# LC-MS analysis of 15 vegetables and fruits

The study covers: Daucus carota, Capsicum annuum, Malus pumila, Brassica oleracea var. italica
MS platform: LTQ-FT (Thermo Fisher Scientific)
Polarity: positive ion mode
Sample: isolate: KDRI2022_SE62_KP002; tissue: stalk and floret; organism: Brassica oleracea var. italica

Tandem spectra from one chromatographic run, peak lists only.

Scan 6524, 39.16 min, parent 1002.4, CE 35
989.4 19
986.9 8
986.0 41
983.4 100
981.8 30
979.7 27
978.5 18
977.0 14
976.1 25
975.4 20
968.8 20
967.7 20
966.0 11
963.3 28
961.2 15
960.5 21
958.7 15
956.2 11
884.3 6
643.1 6
585.3 7
374.5 9

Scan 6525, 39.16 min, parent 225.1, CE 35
207.0 100

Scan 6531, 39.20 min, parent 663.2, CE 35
653.4 9
647.4 8
646.1 10
636.8 5
604.5 4
595.7 7
578.0 5
571.0 6
544.3 5
529.2 8
502.1 100
501.0 30
484.0 9
451.1 4
440.1 6
436.5 4
340.1 99
339.1 81
325.0 4
322.1 22
321.0 29
262.2 4

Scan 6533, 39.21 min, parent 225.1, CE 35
207.0 100

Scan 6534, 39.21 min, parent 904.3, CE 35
886.3 21
885.3 23
881.5 85
870.0 20
868.8 25
867.5 49
863.2 45
828.7 17
824.6 21
822.2 26
812.7 27
811.3 35
796.2 25
790.9 29
774.3 51
758.5 32
696.4 32
647.5 26
626.4 100
620.1 51
517.1 21
358.3 20

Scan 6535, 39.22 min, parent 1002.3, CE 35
990.4 52
989.0 65
986.4 19
985.5 55
983.9 14
981.4 97
979.9 35
979.1 36
977.1 53
974.1 13
971.7 25
968.7 100
967.2 13
966.3 32
964.0 64
961.7 21
961.0 12
955.7 41
953.7 10
947.3 19
764.1 13
666.5 11

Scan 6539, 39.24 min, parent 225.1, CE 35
206.9 100

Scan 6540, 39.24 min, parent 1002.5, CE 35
989.9 10
988.4 42
987.2 33
986.3 36
985.1 25
983.8 100
982.4 8
981.2 54
978.0 25
976.5 18
975.6 8
974.2 15
970.8 14
968.8 19
967.1 32
966.1 43
963.8 17
961.8 11
959.0 16
958.2 8
943.4 12
934.2 6

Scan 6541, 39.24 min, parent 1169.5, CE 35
1156.2 26
1153.9 14
1152.7 21
1151.9 15
1150.4 61
1149.5 26
1148.0 100
1147.3 48
1145.5 32
1144.8 84
1143.3 18
1141.7 10
1139.8 23
1138.4 34
1136.1 11
1132.5 15
1130.7 16
1128.8 26
1126.4 12
1122.7 15
1119.6 14
1114.6 16

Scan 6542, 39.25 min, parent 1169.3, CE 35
1155.6 14
1154.4 13
1151.8 14
1150.6 88
1149.5 14
1148.6 8
1147.7 100
1146.5 8
1145.8 16
1145.0 20
1144.2 18
1143.2 9
1141.9 11
1138.8 18
1137.9 21
1135.7 10
1133.9 9
1129.6 8
1123.7 12
1122.3 7
1114.6 8
1111.7 14

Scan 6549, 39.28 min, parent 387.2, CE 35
370.1 4
368.9 48
367.8 4
363.1 2
351.2 3
343.3 2
326.1 4
280.3 3
270.1 6
266.0 4
256.2 3
231.3 4
230.6 5
229.7 4
224.7 36
207.1 100
189.2 8
162.9 2
160.9 4
148.9 7
119.0 3

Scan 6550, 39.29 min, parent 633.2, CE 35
614.4 2
471.0 100
452.9 6
309.0 41
291.0 17
